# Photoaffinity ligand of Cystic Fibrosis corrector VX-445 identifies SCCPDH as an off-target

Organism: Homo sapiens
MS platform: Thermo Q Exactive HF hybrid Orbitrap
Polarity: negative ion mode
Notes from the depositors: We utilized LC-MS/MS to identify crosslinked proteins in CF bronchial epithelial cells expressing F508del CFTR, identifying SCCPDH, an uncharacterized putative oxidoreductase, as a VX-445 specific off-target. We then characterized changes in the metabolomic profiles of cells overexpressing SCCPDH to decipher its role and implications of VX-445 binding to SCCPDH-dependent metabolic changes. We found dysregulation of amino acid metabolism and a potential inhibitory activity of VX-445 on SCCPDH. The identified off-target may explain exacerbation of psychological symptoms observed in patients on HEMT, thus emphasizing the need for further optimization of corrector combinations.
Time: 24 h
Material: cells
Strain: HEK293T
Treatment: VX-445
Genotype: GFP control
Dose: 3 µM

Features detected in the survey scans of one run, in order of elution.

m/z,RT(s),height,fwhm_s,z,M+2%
106.041,18,1.4e5,1,-,-
106.041,20,2.0e5,1,-,-
83.025,20,2.3e4,1,-,-
162.838,21,1.3e5,59,-,-
106.040,22,1.6e5,2,-,-
160.841,22,1.3e5,60,-,-
106.041,25,7.7e4,1,-,-
164.835,25,4.2e4,57,-,-
106.040,30,1.9e5,1,-,-
106.041,34,1.1e5,1,-,-
106.041,37,1.2e5,3,-,-
106.041,41,2.0e5,1,-,-
106.040,46,1.1e5,1,-,-
115.920,47,4.9e4,55,-,-
173.926,47,3.3e4,52,-,-
117.928,47,3.5e4,69,-,-
106.040,48,1.4e5,1,-,-
106.040,50,6.5e4,2,-,-
106.040,52,1.4e5,1,-,-
106.041,55,1.4e5,2,-,-
106.041,57,9.0e4,1,-,-
106.041,60,8.1e4,3,-,-
106.041,64,1.1e5,1,-,-
106.041,65,1.4e5,1,-,-
106.040,68,8.6e4,1,-,-
106.041,71,2.2e5,1,-,-
485.069,71,9.9e4,4,1,10
489.278,71,8.1e4,6,1,-
330.046,72,3.6e4,4,-,-
165.040,72,7.8e4,4,-,-
313.079,72,5.0e4,4,-,-
589.062,72,2.6e4,4,-,-
825.110,72,2.3e4,4,-,-
403.066,72,4.5e4,4,-,-
473.283,73,7.9e4,4,1,-
223.028,73,4.0e4,5,-,-
195.003,73,2.9e4,2,-,-
239.060,73,7.3e4,4,-,-
174.998,73,2.3e4,7,-,-
98.949,73,6.9e4,4,-,-
553.251,73,5.9e4,5,-,-
297.243,73,5.6e4,4,-,-
421.227,73,4.8e4,4,-,-
208.097,73,2.3e4,4,-,-
293.180,73,1.2e5,4,-,-
479.214,73,6.8e4,6,-,-
239.129,73,4.3e4,7,-,-
136.862,73,3.8e4,6,-,-
581.282,73,2.5e4,6,-,-
255.233,73,2.5e4,4,-,-
337.206,73,2.4e4,4,-,-
376.056,74,4.7e4,4,-,-
565.287,74,2.5e4,5,-,-
100.946,74,2.4e4,4,-,-
309.175,74,5.0e4,4,-,-
207.139,74,4.1e4,4,-,-
171.831,74,2.8e4,2,-,-
255.197,74,4.1e4,4,-,-
279.164,74,4.0e4,3,-,-
283.264,74,3.9e4,4,-,-
162.998,74,3.6e4,22,-,-
269.212,74,2.8e4,4,-,-
247.044,74,2.6e4,5,-,-
283.192,74,2.6e4,4,-,-
593.282,74,2.4e4,7,-,-
169.833,74,8.3e4,9,-,-
257.819,75,1.4e5,5,-,-
167.836,75,8.5e4,10,-,-
155.143,75,4.2e4,5,-,-
259.816,75,4.9e4,6,-,-
171.831,75,3.4e4,2,-,-
353.201,75,3.2e4,4,-,-
295.155,75,3.1e4,6,-,-
299.259,75,2.4e4,4,-,-
271.228,75,2.8e4,4,-,-
525.255,75,2.5e4,5,-,-
343.212,75,2.5e4,5,-,-
463.219,75,1.7e5,5,1,-
255.822,75,1.4e5,5,-,-
417.211,75,9.9e4,4,1,-
293.176,75,9.9e4,4,-,-
391.161,75,7.6e4,6,-,-
249.150,75,5.1e4,4,-,-
283.080,75,4.9e4,4,-,-
313.239,75,2.9e4,5,-,-
373.045,75,2.4e4,5,-,-
435.187,76,1.9e5,5,1,-
509.224,76,7.3e4,5,-,-
389.182,76,7.1e4,7,1,-
521.261,76,6.1e4,7,1,-
611.293,76,5.6e4,4,-,-
451.182,76,4.3e4,7,-,-
423.187,76,4.3e4,6,-,-
465.198,76,3.7e4,5,-,-
201.802,76,3.5e4,7,-,-
538.259,76,3.4e4,5,-,-
549.256,76,2.9e4,6,-,-
426.968,76,2.9e4,4,-,-
447.187,76,2.7e4,10,-,-
445.012,76,2.6e4,22,-,-
243.196,76,2.6e4,4,-,-
519.245,76,2.5e4,7,-,-
227.165,76,2.4e4,4,-,-
507.245,76,2.2e4,12,-,-
253.144,76,6.9e4,5,-,-
475.219,76,3.7e4,7,-,-
345.119,76,2.6e4,4,-,-
183.012,76,2.5e4,4,-,-
685.330,76,2.3e4,5,-,-
448.227,76,2.3e4,4,-,-
419.192,76,1.2e5,9,1,-
239.092,76,7.4e4,6,-,-
373.187,76,5.5e4,7,-,-
433.208,76,3.5e4,6,-,-
451.219,76,3.2e4,7,-,-
433.172,76,3.1e4,4,-,-
269.176,76,3.1e4,5,-,-
151.112,76,3.0e4,4,-,-
134.894,76,2.7e4,9,-,-
474.007,76,2.7e4,3,-,-
270.171,76,2.4e4,3,-,-
229.181,76,2.3e4,3,-,-
106.040,76,2.0e5,1,-,-
138.019,76,1.9e5,4,-,-
199.805,76,1.6e5,7,-,-
537.256,76,9.2e4,6,-,-
213.149,76,6.6e4,4,-,-
285.207,76,3.5e4,4,-,-
209.154,76,2.8e4,4,-,-
565.251,76,2.5e4,5,-,-
461.203,76,2.4e4,11,-,-
255.160,76,2.3e4,6,-,-
403.197,77,5.2e4,9,-,-
595.298,77,4.5e4,5,-,-
193.086,77,3.2e4,6,-,-
403.161,77,2.9e4,7,-,-
195.102,77,2.6e4,8,-,-
489.234,77,2.4e4,6,-,-
447.224,77,8.3e4,6,-,-
493.229,77,6.0e4,10,-,-
435.223,77,4.9e4,6,-,-
509.260,77,4.1e4,5,-,-
491.214,77,3.5e4,7,-,-
241.144,77,6.9e4,5,-,-
377.145,77,4.3e4,5,-,-
449.203,77,4.2e4,7,-,-
257.176,77,3.3e4,5,-,-
341.160,77,3.0e4,6,-,-
387.166,77,2.8e4,7,-,-
473.004,77,2.5e4,18,-,-
244.985,77,2.3e4,20,-,-
375.166,78,6.0e4,7,-,-
315.181,78,4.4e4,5,-,-
505.266,78,3.1e4,6,-,-
419.229,78,2.7e4,5,-,-
283.155,78,2.5e4,4,-,-
299.186,78,2.5e4,6,-,-
215.165,78,6.7e4,4,-,-
241.010,78,5.8e4,20,-,-
243.124,78,5.6e4,13,-,-
477.234,78,4.7e4,9,1,-
185.118,78,3.6e4,4,-,-
199.133,78,3.1e4,5,-,-
417.177,78,3.0e4,7,-,-
437.203,78,2.9e4,8,-,-
269.005,78,2.8e4,9,-,-
377.182,78,2.7e4,10,-,-
493.266,78,2.6e4,5,-,-
421.172,78,2.4e4,9,-,-
243.160,78,1.1e5,4,1,-
323.169,78,3.7e4,4,-,-
405.177,78,3.6e4,6,-,-
201.149,78,3.5e4,4,-,-
399.026,78,2.2e4,11,-,-
151.039,78,2.2e4,2,-,-
229.144,78,6.6e4,6,-,-
431.229,78,5.2e4,6,-,-
309.153,78,3.8e4,4,-,-
433.012,78,3.5e4,23,-,-
271.192,78,3.4e4,5,-,-
301.166,78,3.3e4,5,-,-
167.107,78,3.1e4,5,-,-
304.987,78,2.7e4,21,-,-
188.986,78,2.7e4,4,-,-
183.004,78,2.6e4,4,-,-
173.002,78,2.2e4,13,-,-
219.030,79,1.1e5,3,-,-
211.097,79,1.0e5,7,-,-
215.092,79,1.0e5,4,-,-
93.009,79,7.1e4,4,-,-
146.054,79,5.6e4,3,-,-
401.005,79,3.6e4,20,-,-
359.171,79,3.1e4,13,-,-
270.208,79,3.1e4,4,-,-
385.010,79,3.1e4,20,-,-
431.192,79,2.7e4,10,-,-
523.240,79,2.2e4,2,-,-
121.029,79,1.1e5,4,-,-
99.045,79,1.1e5,8,-,-
187.007,79,9.1e4,4,-,-
227.129,79,6.0e4,5,-,-
347.135,79,5.7e4,5,-,-
283.111,79,5.5e4,4,-,-
335.135,79,5.1e4,4,-,-
144.045,79,4.6e4,3,-,-
349.150,79,3.6e4,6,-,-
285.134,79,2.7e4,8,-,-
321.119,79,2.7e4,4,-,-
135.044,79,2.7e4,4,-,-
285.171,79,2.7e4,6,-,-
170.833,79,2.6e4,10,-,-
211.134,79,2.3e4,8,-,-
137.060,79,2.3e4,12,-,-
100.933,79,1.5e5,57,-,-
437.023,79,3.7e4,19,-,-
299.026,79,3.1e4,3,-,-
373.150,79,2.6e4,7,-,-
413.005,79,2.2e4,20,-,-
95.050,79,2.2e4,8,-,-
171.102,79,1.5e5,5,1,-
97.066,79,5.6e4,10,-,-
329.161,79,3.3e4,12,-,-
139.076,79,3.1e4,7,-,-
111.044,79,3.0e4,12,-,-
265.010,79,2.2e4,50,-,-
215.129,80,9.2e4,5,-,-
113.060,80,5.9e4,9,-,-
315.145,80,4.6e4,7,-,-
287.150,80,3.1e4,5,-,-
182.987,80,2.5e4,19,-,-
291.145,80,2.3e4,4,-,-
361.151,80,6.5e4,6,-,-
187.133,80,6.1e4,5,-,-
213.113,80,4.9e4,5,-,-
333.119,80,4.2e4,4,-,-
257.103,80,3.7e4,10,-,-
157.086,80,3.4e4,9,-,-
319.140,80,3.3e4,7,-,-
153.091,80,3.1e4,8,-,-
365.182,80,2.5e4,4,-,-
199.097,80,1.0e5,5,-,-
245.139,80,2.6e4,4,-,-
386.990,80,2.4e4,18,-,-
333.156,80,9.1e4,6,-,-
213.015,80,8.4e4,4,-,-
155.107,80,4.0e4,6,-,-
127.039,80,3.8e4,7,-,-
301.129,80,2.6e4,12,-,-
295.137,80,2.6e4,3,-,-
172.991,81,9.3e4,3,-,-
87.009,81,6.9e4,12,-,-
155.071,81,6.1e4,9,-,-
257.139,81,5.2e4,6,-,-
405.017,81,4.6e4,20,-,-
223.020,81,2.4e4,20,-,-
407.192,81,7.7e4,6,-,-
197.081,81,2.9e4,5,-,-
393.177,81,2.8e4,6,-,-
420.196,81,2.5e4,4,-,-
212.998,81,2.3e4,1,-,-
106.041,81,1.9e5,1,-,-
241.108,81,1.2e5,6,-,-
173.118,81,8.8e4,5,-,-
227.092,81,7.6e4,5,-,-
305.124,81,4.4e4,5,-,-
347.171,81,3.6e4,12,-,-
162.982,81,3.5e4,18,-,-
363.166,81,3.5e4,11,-,-
305.161,81,2.4e4,4,-,-
201.113,81,1.6e5,4,1,-
317.160,81,8.1e4,7,-,-
271.119,81,4.4e4,10,-,-
481.229,81,4.2e4,7,-,-
465.234,81,4.2e4,8,-,-
451.039,81,2.6e4,19,-,-
375.202,81,2.3e4,9,-,-
539.271,81,2.3e4,4,-,-
345.155,82,1.3e5,4,1,-
317.124,82,1.0e5,4,1,-
289.129,82,1.0e5,5,1,-
146.987,82,4.6e4,20,-,-
421.208,82,3.1e4,8,-,-
273.135,82,8.0e4,9,-,-
391.198,82,6.3e4,8,1,-
567.266,82,3.1e4,4,-,-
379.161,82,3.1e4,7,-,-
221.082,82,3.0e4,10,-,-
255.124,83,2.5e4,12,-,-
555.266,83,2.3e4,6,-,-
228.160,83,1.6e5,4,1,-
108.045,83,3.9e4,3,-,-
99.926,83,3.0e4,67,-,-
269.140,83,2.6e4,13,-,-
209.079,83,2.2e4,3,-,-
135.970,84,6.6e4,4,-,-
331.140,84,4.0e4,7,-,-
236.096,84,1.1e5,4,-,-
125.096,84,3.2e4,6,-,-
214.145,85,1.4e5,3,-,-
180.878,85,3.9e4,2,-,-
159.102,85,5.7e4,5,-,-
169.086,85,2.9e4,13,-,-
180.878,85,4.0e4,2,-,-
740.548,86,1.8e5,3,1,11
178.880,86,9.9e4,3,-,-
287.114,86,3.6e4,5,-,-
160.062,86,2.9e4,3,-,-
217.108,86,2.4e4,9,-,-
106.040,86,7.1e4,1,-,-
418.996,86,2.7e4,22,-,-
213.964,86,5.9e4,2,-,-
176.998,86,4.5e4,21,-,-
157.872,86,3.0e4,3,-,-
271.001,86,2.3e4,43,-,-
173.081,86,2.2e5,6,1,-
185.081,86,1.3e5,9,-,-
155.873,86,8.2e4,5,-,-
200.129,86,3.7e4,3,-,-
297.171,86,3.4e4,4,-,-
482.176,86,2.6e4,3,-,-
249.153,86,2.5e4,4,-,-
666.511,86,2.5e4,3,-,-
256.155,86,2.3e4,3,-,-
255.087,87,7.7e4,5,-,-
215.092,87,7.5e4,7,-,-
747.520,87,3.1e4,4,-,-
203.092,87,2.6e4,4,-,-
269.131,87,2.4e4,3,-,-
259.119,87,7.9e4,12,-,-
261.134,87,5.1e4,3,-,-
225.007,87,3.0e4,3,-,-
229.108,87,3.5e4,8,-,-
127.076,87,3.1e4,8,-,-
213.076,87,2.5e4,11,-,-
802.563,88,6.1e4,4,-,-
714.510,88,2.7e4,4,-,-
722.515,88,2.5e4,4,-,-
527.035,88,2.5e4,20,-,-
401.107,88,2.4e4,3,-,-
171.066,88,6.5e4,8,-,-
495.029,88,4.2e4,5,-,-
554.290,88,3.0e4,3,-,-
566.311,88,2.8e4,3,-,-
750.530,88,2.8e4,4,-,-
251.002,88,2.7e4,3,-,-
506.289,88,1.7e5,3,1,-
566.347,88,8.1e4,4,1,-
572.385,88,6.8e4,4,-,-
528.273,88,6.7e4,3,1,-
509.289,88,6.2e4,4,1,-
478.258,88,4.8e4,3,-,-
511.183,88,3.8e4,3,-,-
499.004,88,3.6e4,6,-,-
747.568,88,3.4e4,4,-,-
491.017,88,3.3e4,4,-,-
534.320,88,3.1e4,3,-,-
409.236,88,3.0e4,3,-,-
509.008,88,3.0e4,5,-,-
694.432,88,2.9e4,4,-,-
301.121,88,2.9e4,2,-,-
523.023,88,2.5e4,5,-,-
409.273,88,2.4e4,3,-,-
595.346,88,2.3e4,3,-,-
776.546,88,1.1e5,5,1,-
540.331,88,9.8e4,4,-,-
391.289,88,8.2e4,3,1,-
483.152,88,7.3e4,3,1,-
199.170,88,7.1e4,3,-,-
797.606,88,7.0e4,4,1,-
226.978,88,6.6e4,2,-,-
371.059,88,6.6e4,3,-,-
241.072,88,6.3e4,3,-,-
449.007,88,6.2e4,4,-,-
364.995,88,6.1e4,2,-,-
481.013,88,5.5e4,4,-,-
552.274,88,5.2e4,3,1,-
445.032,88,4.8e4,4,-,-
538.315,88,4.4e4,3,1,-
513.019,88,4.1e4,6,-,-
803.566,88,3.2e4,4,-,-
434.991,88,2.8e4,3,-,-
545.026,88,2.7e4,20,-,-
210.884,88,2.6e4,2,-,-
568.326,88,2.6e4,3,-,-
479.016,88,2.5e4,19,-,-
373.112,88,2.4e4,3,-,-
429.000,88,2.3e4,6,-,-
452.278,88,2.2e4,4,-,-
147.121,88,2.2e4,3,-,-
485.338,89,2.0e5,4,1,-
89.024,89,1.5e5,114,-,-
431.016,89,8.9e4,4,-,-
417.000,89,6.7e4,4,-,-
478.294,89,4.6e4,4,-,-
459.011,89,4.2e4,3,-,-
444.995,89,4.0e4,3,-,-
477.002,89,3.6e4,4,-,-
302.991,89,3.5e4,6,-,-
466.997,89,3.2e4,6,-,-
473.026,89,3.0e4,3,-,-
